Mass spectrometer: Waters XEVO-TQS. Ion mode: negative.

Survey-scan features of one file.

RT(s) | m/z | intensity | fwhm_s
204 | 283.523 | 1.2e6 | 10
204 | 194.709 | 1.1e6 | 37
206 | 191.315 | 1.4e6 | 24
208 | 146.681 | 3.0e6 | 47
208 | 297.034 | 2.0e6 | 33
208 | 135.539 | 1.3e6 | 18
208 | 61.443 | 1.2e6 | 39
208 | 229.096 | 9.8e5 | 20
208 | 283.395 | 9.6e5 | 18
210 | 325.399 | 2.3e6 | 61
210 | 60.738 | 1.6e6 | 59
210 | 60.674 | 1.3e6 | 27
210 | 255.093 | 1.1e6 | 47
212 | 254.965 | 1.6e6 | 35
212 | 61.315 | 1.4e6 | 24
212 | 255.349 | 1.4e6 | 10
212 | 255.413 | 1.2e6 | 12
212 | 172.937 | 1.1e6 | 18
212 | 173.257 | 9.7e5 | 24
214 | 255.157 | 1.9e6 | 43
214 | 135.859 | 1.2e6 | 75
216 | 146.425 | 1.9e6 | 10
216 | 734.378 | 1.3e6 | 16
216 | 173.385 | 8.2e5 | 18
218 | 310.800 | 1.8e6 | 41
218 | 135.987 | 1.6e6 | 100
218 | 60.930 | 1.1e6 | 49
218 | 233.002 | 8.8e5 | 16
220 | 169.351 | 1.3e6 | 29
220 | 254.901 | 1.0e6 | 16
222 | 136.179 | 1.7e6 | 53
222 | 60.802 | 1.7e6 | 20
222 | 126.637 | 1.1e6 | 29
222 | 172.616 | 9.5e5 | 20
224 | 228.391 | 1.7e6 | 12
224 | 254.837 | 1.2e6 | 20
224 | 311.504 | 1.1e6 | 31
224 | 233.386 | 1.1e6 | 29
224 | 297.290 | 1.1e6 | 22
224 | 430.660 | 1.1e6 | 16
224 | 254.773 | 9.7e5 | 14
224 | 283.267 | 9.2e5 | 16
226 | 324.759 | 2.0e6 | 37
228 | 95.257 | 1.6e6 | 24
230 | 730.536 | 1.3e6 | 16
230 | 310.736 | 1.3e6 | 51
230 | 678.297 | 1.2e6 | 24
230 | 227.431 | 1.1e6 | 31
230 | 283.139 | 9.2e5 | 16
232 | 840.072 | 8.9e5 | 18
235 | 310.864 | 1.9e6 | 37
235 | 213.087 | 1.6e6 | 12
235 | 61.058 | 1.4e6 | 43
235 | 127.085 | 1.3e6 | 16
235 | 339.229 | 1.1e6 | 31
235 | 339.293 | 9.9e5 | 31
237 | 173.001 | 2.1e6 | 35
237 | 60.610 | 1.2e6 | 22
237 | 117.095 | 9.8e5 | 12
239 | 60.738 | 2.1e6 | 14
239 | 60.994 | 1.4e6 | 47
239 | 172.680 | 1.2e6 | 55
239 | 297.098 | 1.2e6 | 14
239 | 233.258 | 9.9e5 | 8
241 | 173.065 | 1.9e6 | 16
241 | 60.866 | 1.5e6 | 27
241 | 195.221 | 1.4e6 | 35
241 | 218.786 | 1.1e6 | 16
241 | 338.973 | 8.9e5 | 27
241 | 60.802 | 7.7e5 | 27
243 | 61.186 | 2.1e6 | 37
243 | 117.159 | 1.0e6 | 10
243 | 339.485 | 1.0e6 | 18
245 | 194.901 | 2.4e6 | 18
245 | 169.351 | 1.6e6 | 18
245 | 324.630 | 1.5e6 | 51
245 | 172.937 | 1.2e6 | 12
245 | 282.883 | 7.5e5 | 22
245 | 334.555 | 6.7e5 | 14
247 | 195.157 | 1.8e6 | 37
247 | 218.978 | 1.0e6 | 22
249 | 219.042 | 1.0e6 | 22
249 | 255.285 | 1.0e6 | 20
251 | 254.965 | 1.5e6 | 29
251 | 190.995 | 1.4e6 | 65
251 | 310.672 | 1.3e6 | 43
251 | 148.218 | 1.2e6 | 20
251 | 339.037 | 1.1e6 | 14
253 | 190.931 | 1.3e6 | 22
255 | 194.965 | 1.5e6 | 61
255 | 325.527 | 1.5e6 | 31
257 | 195.029 | 1.1e6 | 24
259 | 195.093 | 2.1e6 | 27
259 | 296.906 | 1.4e6 | 12
259 | 172.680 | 1.3e6 | 22
259 | 325.719 | 1.3e6 | 24
259 | 60.738 | 1.1e6 | 14
261 | 194.837 | 2.0e6 | 55
261 | 194.581 | 1.6e6 | 12
261 | 126.893 | 1.4e6 | 31
261 | 147.706 | 1.1e6 | 31
263 | 168.454 | 1.8e6 | 27
263 | 173.193 | 1.6e6 | 12
263 | 297.354 | 1.4e6 | 22
263 | 173.065 | 1.2e6 | 20
263 | 191.123 | 1.1e6 | 45
265 | 324.695 | 1.5e6 | 22
265 | 172.873 | 1.3e6 | 43
265 | 339.549 | 1.1e6 | 18
265 | 126.701 | 8.3e5 | 20
267 | 255.221 | 1.8e6 | 10
267 | 213.087 | 1.7e6 | 27
267 | 219.362 | 1.1e6 | 20
267 | 296.713 | 7.5e5 | 16
269 | 228.455 | 1.2e6 | 12
271 | 212.959 | 2.2e6 | 24
271 | 172.745 | 1.5e6 | 77
271 | 254.901 | 1.4e6 | 12
273 | 296.777 | 1.2e6 | 27
273 | 282.947 | 1.1e6 | 18
273 | 283.459 | 8.9e5 | 16
275 | 255.413 | 1.6e6 | 29
275 | 190.739 | 1.5e6 | 24
275 | 339.037 | 8.2e5 | 18
277 | 228.199 | 2.9e6 | 41
277 | 228.263 | 2.8e6 | 57
277 | 297.162 | 2.0e6 | 49
277 | 310.928 | 1.8e6 | 84
277 | 60.930 | 1.1e6 | 22
279 | 228.391 | 1.5e6 | 47
279 | 256.822 | 1.3e6 | 20
279 | 759.153 | 1.2e6 | 18
281 | 262.905 | 4.4e6 | 12
281 | 228.135 | 3.3e6 | 10
281 | 262.649 | 2.8e6 | 12
281 | 263.033 | 2.3e6 | 20
283 | 268.924 | 3.0e6 | 8
283 | 227.751 | 3.0e6 | 10
283 | 269.052 | 2.2e6 | 14
283 | 268.796 | 1.5e6 | 24
283 | 268.732 | 1.4e6 | 10
283 | 312.913 | 1.1e6 | 12
285 | 297.034 | 1.6e6 | 14
285 | 269.180 | 1.6e6 | 16
285 | 312.849 | 1.5e6 | 12
285 | 312.785 | 1.3e6 | 10
285 | 127.149 | 1.3e6 | 27
285 | 126.957 | 1.2e6 | 57
288 | 292.680 | 1.0e7 | 6
288 | 292.808 | 9.5e6 | 6
288 | 292.744 | 8.2e6 | 6
288 | 292.872 | 7.4e6 | 6
288 | 293.448 | 7.1e6 | 6
288 | 293.512 | 6.7e6 | 6
288 | 293.576 | 4.6e6 | 6
288 | 236.011 | 4.3e6 | 8
288 | 236.075 | 4.2e6 | 10
288 | 235.947 | 4.1e6 | 12
288 | 235.883 | 3.7e6 | 10
288 | 236.203 | 3.6e6 | 6
288 | 294.024 | 2.8e6 | 12
288 | 221.091 | 2.8e6 | 8
288 | 236.395 | 2.7e6 | 16
288 | 221.283 | 2.5e6 | 16
288 | 220.835 | 2.2e6 | 14
288 | 126.893 | 1.6e6 | 18
290 | 255.221 | 1.6e6 | 24
290 | 297.290 | 1.1e6 | 41
290 | 148.282 | 8.6e5 | 20
292 | 325.335 | 1.9e6 | 69
292 | 227.431 | 1.3e6 | 31
292 | 219.042 | 1.3e6 | 39
292 | 213.215 | 1.2e6 | 24
292 | 172.552 | 1.0e6 | 20
294 | 228.071 | 2.9e6 | 53
294 | 212.831 | 2.0e6 | 29
294 | 311.184 | 1.8e6 | 24
294 | 219.106 | 1.7e6 | 65
294 | 324.759 | 1.5e6 | 49
294 | 172.809 | 1.4e6 | 18
294 | 215.456 | 1.3e6 | 29
296 | 233.066 | 2.3e6 | 16
296 | 324.887 | 2.3e6 | 31
296 | 283.267 | 1.6e6 | 12
296 | 94.617 | 1.3e6 | 41
296 | 263.225 | 1.2e6 | 16
296 | 61.058 | 1.1e6 | 12
298 | 61.122 | 1.7e6 | 18
298 | 94.553 | 1.6e6 | 33
298 | 296.906 | 1.3e6 | 24
300 | 94.873 | 3.2e6 | 22
300 | 297.098 | 1.5e6 | 47
300 | 173.193 | 1.4e6 | 16
300 | 215.712 | 1.4e6 | 20
300 | 257.206 | 1.2e6 | 14
300 | 173.257 | 8.3e5 | 14
302 | 227.943 | 2.7e6 | 45
302 | 312.721 | 1.7e6 | 49
302 | 213.151 | 1.6e6 | 22
302 | 212.767 | 1.5e6 | 29
